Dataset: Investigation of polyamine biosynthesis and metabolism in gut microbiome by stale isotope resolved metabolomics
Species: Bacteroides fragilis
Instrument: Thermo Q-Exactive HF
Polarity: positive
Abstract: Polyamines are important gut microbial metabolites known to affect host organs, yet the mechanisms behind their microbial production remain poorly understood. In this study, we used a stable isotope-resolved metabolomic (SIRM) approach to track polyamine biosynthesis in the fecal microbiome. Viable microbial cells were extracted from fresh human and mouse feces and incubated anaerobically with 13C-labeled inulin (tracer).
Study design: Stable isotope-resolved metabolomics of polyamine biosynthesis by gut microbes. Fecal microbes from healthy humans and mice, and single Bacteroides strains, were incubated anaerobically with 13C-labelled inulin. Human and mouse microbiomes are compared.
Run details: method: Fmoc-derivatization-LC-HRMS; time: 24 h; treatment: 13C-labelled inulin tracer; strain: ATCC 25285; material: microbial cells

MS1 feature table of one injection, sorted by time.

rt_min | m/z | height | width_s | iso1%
8.59 | 513.675 | 1.1e6 | 5 | 50
8.60 | 158.003 | 4.1e6 | 18 | -
8.60 | 427.641 | 3.6e6 | 4 | 40
8.60 | 463.652 | 2.8e6 | 4 | 57
8.60 | 351.112 | 1.9e6 | 4 | -
8.60 | 687.200 | 1.5e6 | 5 | 41
8.60 | 668.228 | 8.1e5 | 2 | 82
8.61 | 344.104 | 4.9e6 | 5 | 43
8.61 | 619.202 | 1.8e6 | 5 | 40
8.61 | 673.212 | 1.7e6 | 5 | 50
8.61 | 701.215 | 1.4e6 | 3 | 33
8.61 | 465.133 | 7.7e5 | 7 | -
8.61 | 703.175 | 7.6e5 | 6 | -
8.62 | 512.670 | 4.4e6 | 4 | 58
8.62 | 476.659 | 2.3e6 | 5 | 64
8.62 | 540.210 | 9.7e5 | 4 | -
8.62 | 663.270 | 8.6e5 | 7 | -
8.63 | 681.236 | 1.7e6 | 5 | 80
8.63 | 417.112 | 8.8e5 | 12 | -
8.63 | 351.614 | 8.3e5 | 5 | -
8.65 | 444.164 | 2.9e6 | 20 | 23
8.66 | 700.231 | 6.3e6 | 14 | 16
8.66 | 179.078 | 4.0e6 | 11 | -
8.66 | 473.219 | 3.7e6 | 10 | -
8.66 | 398.118 | 3.3e6 | 23 | 19
8.66 | 518.191 | 3.2e6 | 9 | -
8.66 | 673.740 | 1.6e6 | 10 | 79
8.66 | 731.193 | 1.2e6 | 10 | -
8.66 | 600.270 | 1.2e6 | 9 | 38
8.66 | 530.226 | 1.0e6 | 10 | -
8.66 | 358.128 | 9.9e5 | 16 | -
8.66 | 706.222 | 9.4e5 | 6 | 87
8.66 | 610.731 | 9.2e5 | 6 | 61
8.66 | 297.133 | 9.2e5 | 12 | -
8.67 | 378.092 | 2.0e6 | 12 | -
8.67 | 491.149 | 1.8e6 | 12 | -
8.67 | 715.224 | 1.8e6 | 12 | -
8.67 | 637.421 | 1.5e6 | 7 | 49
8.67 | 446.207 | 1.4e6 | 13 | 39
8.67 | 372.126 | 1.3e6 | 8 | -
8.67 | 534.260 | 9.1e5 | 11 | -
8.67 | 355.270 | 8.7e5 | 7 | -
8.67 | 738.187 | 7.6e5 | 14 | -
8.68 | 484.187 | 3.4e6 | 8 | 35
8.68 | 201.071 | 3.2e6 | 25 | 37
8.68 | 197.552 | 3.0e6 | 8 | -
8.68 | 376.313 | 2.5e6 | 16 | 45
8.68 | 693.300 | 1.8e6 | 10 | -
8.68 | 116.066 | 1.8e6 | 4 | -
8.68 | 625.781 | 1.1e6 | 7 | -
8.68 | 433.085 | 9.6e5 | 28 | -
8.69 | 338.493 | 8.7e5 | 5 | -
8.70 | 411.191 | 7.4e6 | 11 | -
8.70 | 714.220 | 6.1e6 | 13 | -
8.70 | 338.158 | 4.6e6 | 7 | -
8.70 | 362.127 | 3.8e6 | 11 | -
8.70 | 421.134 | 3.1e6 | 23 | -
8.70 | 336.107 | 3.0e6 | 15 | 37
8.70 | 271.112 | 2.9e6 | 9 | -
8.70 | 675.270 | 2.9e6 | 7 | 38
8.70 | 504.672 | 2.7e6 | 10 | 66
8.70 | 517.690 | 2.3e6 | 14 | -
8.70 | 160.067 | 1.9e6 | 7 | -
8.70 | 696.748 | 1.6e6 | 9 | -
8.70 | 737.183 | 1.6e6 | 13 | -
8.70 | 213.139 | 1.6e6 | 8 | -
8.70 | 77.137 | 1.1e6 | 10 | -
8.70 | 197.117 | 9.9e5 | 10 | -
8.70 | 210.063 | 9.4e5 | 13 | -
8.70 | 739.181 | 9.4e5 | 15 | 75
8.70 | 669.259 | 8.8e5 | 5 | -
8.70 | 191.086 | 7.6e5 | 13 | -
8.70 | 383.196 | 6.0e6 | 12 | 26
8.70 | 332.128 | 2.0e6 | 7 | -
8.70 | 394.096 | 1.6e6 | 3 | -
8.70 | 117.068 | 1.4e6 | 9 | -
8.70 | 354.936 | 1.3e6 | 7 | -
8.70 | 318.110 | 1.2e6 | 9 | -
8.70 | 718.213 | 1.1e6 | 4 | -
8.70 | 77.193 | 9.6e5 | 10 | -
8.70 | 874.471 | 9.5e5 | 10 | -
8.70 | 365.138 | 8.8e5 | 10 | -
8.70 | 77.194 | 8.5e5 | 11 | -
8.70 | 686.254 | 8.1e5 | 10 | -
8.71 | 206.557 | 4.6e6 | 23 | 30
8.71 | 304.874 | 3.4e6 | 3 | -
8.71 | 518.691 | 1.3e6 | 13 | -
8.71 | 158.039 | 1.1e6 | 8 | -
8.71 | 358.629 | 9.2e5 | 6 | -
8.71 | 863.134 | 7.6e5 | 12 | -
8.72 | 355.165 | 4.9e6 | 10 | 29
8.72 | 142.050 | 4.6e6 | 10 | -
8.72 | 692.296 | 3.9e6 | 9 | -
8.72 | 412.195 | 2.3e6 | 10 | -
8.72 | 673.238 | 2.1e6 | 9 | -
8.72 | 84.533 | 2.0e6 | 12 | -
8.72 | 292.133 | 1.5e6 | 10 | -
8.72 | 165.077 | 1.4e6 | 12 | -
8.72 | 161.058 | 1.4e6 | 10 | -
8.72 | 296.128 | 1.3e6 | 14 | -
8.72 | 84.535 | 1.2e6 | 10 | -
8.72 | 426.113 | 1.0e6 | 21 | -
8.72 | 475.171 | 9.7e5 | 9 | -
8.72 | 625.279 | 9.2e5 | 7 | -
8.72 | 527.676 | 8.9e5 | 10 | -
8.72 | 154.050 | 8.1e5 | 10 | -
8.73 | 352.174 | 8.0e6 | 9 | 19
8.73 | 118.087 | 5.9e6 | 11 | 8
8.73 | 729.189 | 5.2e6 | 14 | 53
8.73 | 229.573 | 2.3e6 | 17 | -
8.73 | 179.098 | 1.7e6 | 14 | -
8.73 | 84.081 | 1.4e6 | 6 | -
8.73 | 284.331 | 1.1e6 | 7 | -
8.74 | 343.155 | 2.9e6 | 11 | 28
8.74 | 179.071 | 1.4e6 | 5 | -
8.74 | 118.050 | 1.1e6 | 13 | -
8.74 | 219.068 | 1.0e6 | 3 | -
8.74 | 336.345 | 9.6e5 | 10 | -
8.74 | 339.946 | 9.3e5 | 6 | -
8.74 | 116.062 | 8.8e5 | 5 | -
8.75 | 129.102 | 5.2e6 | 9 | -
8.75 | 338.119 | 4.3e6 | 9 | -
8.75 | 635.442 | 3.8e6 | 8 | 48
8.75 | 360.108 | 1.5e6 | 2 | -
8.75 | 121.088 | 1.4e6 | 12 | -
8.75 | 389.126 | 1.2e6 | 10 | -
8.75 | 178.918 | 9.8e5 | 2 | -
8.75 | 179.252 | 9.2e5 | 5 | -
8.75 | 173.092 | 8.9e5 | 8 | -
8.75 | 177.070 | 8.5e5 | 16 | -
8.76 | 373.152 | 6.5e6 | 9 | 19
8.76 | 377.124 | 1.7e6 | 7 | -
8.76 | 700.759 | 1.7e6 | 7 | 70
8.76 | 532.194 | 1.6e6 | 7 | -
8.76 | 205.538 | 1.6e6 | 20 | -
8.76 | 719.234 | 1.3e6 | 12 | -
8.76 | 188.547 | 1.2e6 | 17 | -
8.76 | 371.281 | 1.2e6 | 31 | -
8.76 | 433.173 | 8.7e5 | 11 | -
8.76 | 741.179 | 8.0e5 | 12 | -
8.77 | 542.229 | 1.9e6 | 11 | 49
8.77 | 727.249 | 9.6e5 | 8 | -
8.77 | 198.054 | 8.4e5 | 13 | -
8.78 | 441.079 | 8.6e5 | 16 | -
8.78 | 439.223 | 8.6e5 | 12 | -
8.80 | 459.155 | 3.3e6 | 13 | 30
8.80 | 415.211 | 2.9e6 | 9 | 37
8.80 | 159.149 | 2.2e6 | 9 | -
8.80 | 682.745 | 1.3e6 | 8 | -
8.80 | 532.696 | 1.2e6 | 8 | -
8.80 | 160.068 | 1.1e6 | 5 | -
8.80 | 217.548 | 1.1e6 | 16 | -
8.80 | 237.087 | 1.1e6 | 6 | -
8.80 | 277.216 | 1.0e6 | 16 | -
8.80 | 327.337 | 9.7e5 | 8 | -
8.80 | 586.186 | 8.5e5 | 9 | -
8.80 | 726.347 | 7.6e5 | 12 | -
8.81 | 419.173 | 4.2e6 | 8 | 26
8.81 | 295.227 | 1.0e6 | 20 | -
8.81 | 406.209 | 8.7e5 | 8 | -
8.82 | 513.678 | 2.1e6 | 9 | -
8.82 | 511.689 | 1.2e6 | 8 | -
8.82 | 479.149 | 1.1e6 | 9 | 39
8.82 | 426.181 | 8.9e5 | 9 | -
8.83 | 519.678 | 6.4e6 | 12 | 64
8.83 | 209.562 | 4.1e6 | 25 | -
8.83 | 699.338 | 2.0e6 | 11 | 48
8.83 | 212.567 | 1.5e6 | 6 | -
8.83 | 102.055 | 1.4e6 | 9 | -
8.83 | 665.452 | 1.2e6 | 9 | -
8.83 | 783.409 | 1.1e6 | 6 | 54
8.83 | 282.149 | 1.1e6 | 9 | -
8.83 | 352.116 | 1.0e6 | 10 | -
8.83 | 477.202 | 8.6e5 | 8 | -
8.83 | 675.230 | 8.0e5 | 7 | -
8.83 | 448.290 | 7.9e5 | 9 | -
8.84 | 196.076 | 7.4e6 | 9 | 20
8.84 | 688.244 | 5.3e6 | 9 | 96
8.84 | 445.176 | 4.6e6 | 9 | -
8.84 | 148.060 | 4.3e6 | 11 | -
8.84 | 203.060 | 3.5e6 | 11 | 27
8.84 | 217.046 | 2.9e6 | 26 | -
8.84 | 701.216 | 1.7e6 | 9 | 54
8.84 | 404.149 | 1.7e6 | 8 | -
8.84 | 687.228 | 1.5e6 | 10 | -
8.84 | 682.244 | 1.4e6 | 9 | 47
8.84 | 299.258 | 1.2e6 | 20 | -
8.84 | 386.118 | 9.2e5 | 9 | -
8.85 | 182.081 | 2.2e6 | 9 | -
8.85 | 280.573 | 7.9e5 | 7 | -
8.85 | 512.191 | 7.9e5 | 7 | -
8.86 | 351.112 | 7.7e6 | 9 | 46
8.86 | 212.065 | 5.4e6 | 9 | -
8.86 | 514.180 | 2.0e6 | 6 | -
8.86 | 200.557 | 1.1e6 | 10 | -
8.86 | 345.112 | 1.1e6 | 7 | 43
8.86 | 455.138 | 8.8e5 | 12 | -
8.87 | 688.336 | 1.3e6 | 8 | -
8.87 | 409.134 | 1.1e6 | 8 | -
8.87 | 430.280 | 9.2e5 | 11 | 31
